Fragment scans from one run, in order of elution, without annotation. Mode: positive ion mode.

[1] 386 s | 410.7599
S (over 30%):
343.1961,361.2081
M (10 to 30%):
149.0207,163.0135,184.0737,258.0488,344.1896,361.1802
W (up to 10%):
124.0517,135.1200,159.1137,181.0236,185.0748,187.1504,235.0357,339.2519,354.2213,362.2196,380.0744

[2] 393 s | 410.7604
S (over 30%):
343.1961
M (10 to 30%):
163.0072,216.9815,258.0404,344.1985,361.2013,362.2164
W (up to 10%):
121.1016,122.1081,125.0118,153.0116,161.1383,162.9665,163.0399,224.0812,247.1637,264.2520,313.2104,341.1816,345.1981,361.1561,363.1930,380.2631,381.2521,384.2195,408.2724

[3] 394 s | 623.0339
S (over 30%):
477.9848,540.0020,558.0175,623.0312
M (10 to 30%):
331.9545,351.9700,393.9706,413.9720,415.9710,455.9875,475.9912,541.0064
W (up to 10%):
125.9931,269.9365,287.9466,289.9370,290.9247,291.9421,309.9557,333.9449,353.9640,373.9663,395.9572,411.9783,457.9859,478.9741,494.0134,539.8961

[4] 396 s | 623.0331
S (over 30%):
477.9848,540.0074,623.0329
M (10 to 30%):
331.9506,393.9701,413.9788,415.9735,455.9871,475.9913,541.0078,558.0140
W (up to 10%):
125.9908,245.9384,269.9373,287.9433,289.9377,309.9541,311.9425,333.9544,351.9564,352.9456,353.9561,354.9336,395.9740,416.9549,456.9994,457.9856,478.9774

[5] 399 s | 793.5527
S (over 30%):
184.0718
M (10 to 30%):
651.5223,725.5295,725.5646
W (up to 10%):
146.9814,542.4828,621.4913,649.5284,652.5400,666.4653,667.4786,668.5017,726.5554,727.5022,727.5532,782.5704

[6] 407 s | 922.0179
S (over 30%):
922.0113
M (10 to 30%):
542.4844,621.4858,725.4842,726.5466
W (up to 10%):
146.9728,184.0760,227.0091,276.9551,301.1480,324.9961,544.5005,575.2078,599.4995,622.4391,667.4761,668.4855,725.5465,727.5989,745.4882,746.5082,804.4352,804.5363,805.5690

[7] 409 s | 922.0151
S (over 30%):
922.0140
M (10 to 30%):
804.5188,804.5469,805.5005
W (up to 10%):
256.2153,301.1334,325.0065,388.8821,621.4984,666.4882,668.4658,725.5228,725.5653,726.5629,727.5777,728.5538,745.4656,776.4233,805.5675,828.5419

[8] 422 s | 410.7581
S (over 30%):
343.1909,361.2058
M (10 to 30%):
121.0987,161.0965,163.0155,184.0579,277.2163,344.2013,367.2973
W (up to 10%):
124.9999,135.1131,159.1102,173.0931,189.1533,216.9518,226.1750,245.2271,258.0463,267.1757,297.2115,313.2184,331.2036,345.1948,359.1838,361.1533,362.2073,365.1990,395.3006

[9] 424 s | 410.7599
S (over 30%):
343.1920,361.2063
M (10 to 30%):
125.0059,163.0157,344.1691,344.1942,361.1642,362.2053
W (up to 10%):
149.0213,164.0294,184.0730,203.1830,211.1450,216.9645,216.9798,240.0284,258.0276,277.2198,309.1813,331.2235,341.1619,343.0839,345.1904,362.1671,372.2637,384.2189

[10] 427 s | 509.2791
S (over 30%):
509.2794
M (10 to 30%):
453.2163
W (up to 10%):
112.0283,184.0761,198.9635,216.9772,274.0119,362.2115,453.1075,453.1739,454.1881,454.2184

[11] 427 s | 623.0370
S (over 30%):
477.9877,540.0056,623.0295
M (10 to 30%):
331.9565,351.9634,393.9705,413.9781,415.9727,455.9804,475.9962,541.0038,558.0187
W (up to 10%):
208.9585,269.9372,274.9323,287.9502,289.9370,290.9272,291.9369,329.9576,333.9421,352.9520,353.9539,395.9704,457.9855,475.9311,477.9279,478.9805

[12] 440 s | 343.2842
S (over 30%):
184.0699,264.2687
M (10 to 30%):
265.2729
W (up to 10%):
113.0431,124.9977,185.0528,247.2462,255.2307,256.2675,264.2140

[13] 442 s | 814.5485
S (over 30%):
184.0724
M (10 to 30%):
146.9812,164.0100,185.0762,186.0767,673.5149,771.4960
W (up to 10%):
120.9644,125.0007,443.2557,621.4825,645.4833,647.5099,651.5445,652.5460,674.5270,745.4700,755.4789,769.4894,772.4785,804.5486,814.5419

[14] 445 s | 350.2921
S (over 30%):
184.0724,264.2649
M (10 to 30%):
185.0733
W (up to 10%):
124.9970,256.2631,265.2595

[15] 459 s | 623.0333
S (over 30%):
477.9856,540.0048,623.0327
M (10 to 30%):
351.9593,393.9687,413.9763,415.9620,455.9883,475.9928,541.0140,558.0132
W (up to 10%):
245.9367,287.9489,289.9415,290.9281,291.9349,329.9516,331.9499,352.9496,353.9508,373.9557,391.9589,395.9624,414.9629,457.9805,478.9780,559.0107,602.0140

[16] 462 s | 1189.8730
S (over 30%):
184.0733,771.4988,830.5681,831.5734
M (10 to 30%):
647.5024,804.5510,828.5580,829.5605,832.5753
W (up to 10%):
146.9834,646.4879,648.4952,721.4838,745.4857,769.5009,770.4790,771.3621,772.4809,773.4990,780.5575,782.5646,805.5494,806.5748,808.5700,831.3896,833.5793,836.5199,837.5292

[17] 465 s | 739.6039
S (over 30%):
184.0722,361.2741,601.5179
M (10 to 30%):
121.0999,146.9802,203.1740,313.2714,362.2745,378.2710,556.5036,599.5076,602.5181,680.4923,681.4965,682.4935
W (up to 10%):
95.0858,119.0818,133.0994,135.1136,185.0793,269.2189,293.2650,293.2854,381.2997,382.2979,558.5234,597.4864,598.5303

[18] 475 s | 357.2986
S (over 30%):
184.0736,264.2633
M (10 to 30%):
265.2707,355.2677
W (up to 10%):
185.0702,284.2918,355.1956

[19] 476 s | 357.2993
S (over 30%):
184.0728,264.2625
M (10 to 30%):
265.2700
W (up to 10%):
124.9966,167.1654,185.0768,264.1729,265.2390,284.2890,355.2774

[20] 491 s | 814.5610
S (over 30%):
184.0727
M (10 to 30%):
146.9819,757.5135
W (up to 10%):
164.0077,185.0772,186.0768,631.5048,633.5264,635.5054,673.5192,675.5331,755.4984,756.5039,759.4962,812.5157,814.5554

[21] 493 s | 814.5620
S (over 30%):
184.0732
M (10 to 30%):
146.9806,633.5155,757.5156,758.5164
W (up to 10%):
164.0077,185.0742,186.0785,611.5297,631.5081,635.5001,673.5121,675.5256,755.4971,756.5273,812.5204

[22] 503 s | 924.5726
S (over 30%):
146.9818,673.5127,674.5142,797.5204,856.5804,857.5804,922.0281
M (10 to 30%):
184.0706,651.5367,731.4879,798.4819,857.5281,921.9635
W (up to 10%):
121.0974,278.9855,443.2567,513.2312,652.5009,675.5014,675.5394,788.5233,789.5320,799.5117,799.5565,857.4183,858.5848,921.8802,923.0411

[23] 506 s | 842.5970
S (over 30%):
146.9799,184.0726,783.5284
M (10 to 30%):
637.5485,649.5151,659.5162,660.5373,661.5126,673.5172,784.5272,785.5235,797.5104,842.5988
W (up to 10%):
147.9863,185.0676,186.0766,627.5450,650.5173,651.5187,657.4698,657.4938,673.4459,674.5176,773.5200,781.5215,782.5160,786.5196,832.5830

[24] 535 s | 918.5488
S (over 30%):
146.9802,599.4986,723.4878,782.5722
M (10 to 30%):
577.5011,600.4934,724.4891,783.5601,784.5975
W (up to 10%):
164.9928,405.2630,441.2202,577.4052,578.5225,579.5293,599.4447,675.5048,724.3108,724.5534,725.4506,725.5138,773.4937,782.3857,783.3224,783.4882,784.5084,832.5988,833.5588

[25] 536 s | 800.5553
S (over 30%):
184.0720
M (10 to 30%):
146.9829,185.0771
W (up to 10%):
164.0085,185.9887,599.5099,621.4915,757.5067,796.5257,796.5696,797.5319,798.5287,800.5581

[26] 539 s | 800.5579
S (over 30%):
184.0722
M (10 to 30%):
146.9802,164.0046
W (up to 10%):
120.9658,167.9790,185.0773,307.2890,489.2294,599.5083,621.4919,637.5504,745.5030,757.5176,782.5360,796.5017,797.5142,798.5406

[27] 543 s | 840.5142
S (over 30%):
184.0716
M (10 to 30%):
146.9803,185.0786,782.5586,783.5763
W (up to 10%):
184.0193,186.0743,577.5189,578.5383,599.4763,599.5017,600.5043,723.4922,724.4980,782.4444,784.5847,837.1953,838.1748

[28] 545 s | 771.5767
S (over 30%):
184.0721
M (10 to 30%):
146.9801,164.0060,627.5323,628.5355,629.5522,630.5454,731.4966
W (up to 10%):
120.9655,185.0749,186.0740,307.3010,341.3003,463.2085,599.4711,599.5073,633.5275,697.4605,723.4979,724.4895,732.5050,756.5454,760.5884,761.5925

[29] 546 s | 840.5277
S (over 30%):
184.0729
M (10 to 30%):
146.9821,599.5034,723.5000,782.5671,783.5396
W (up to 10%):
125.0009,185.0785,577.5166,578.5345,600.4940,724.4946,784.5634,837.1953,837.5657,837.6284,838.2041,840.5358

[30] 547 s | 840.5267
S (over 30%):
184.0724
M (10 to 30%):
146.9825,185.0788,599.4952,723.4901,782.5652,783.5567,837.1979,838.1921
W (up to 10%):
164.9897,577.5170,578.5374,600.5114,657.5369,724.5010,784.5549,784.5820,837.6483

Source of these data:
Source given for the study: animalia
MS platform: maXis
Preparation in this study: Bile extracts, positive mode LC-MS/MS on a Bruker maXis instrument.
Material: bile
Method: positive mode LC-MS/MS, maXis
Dataset: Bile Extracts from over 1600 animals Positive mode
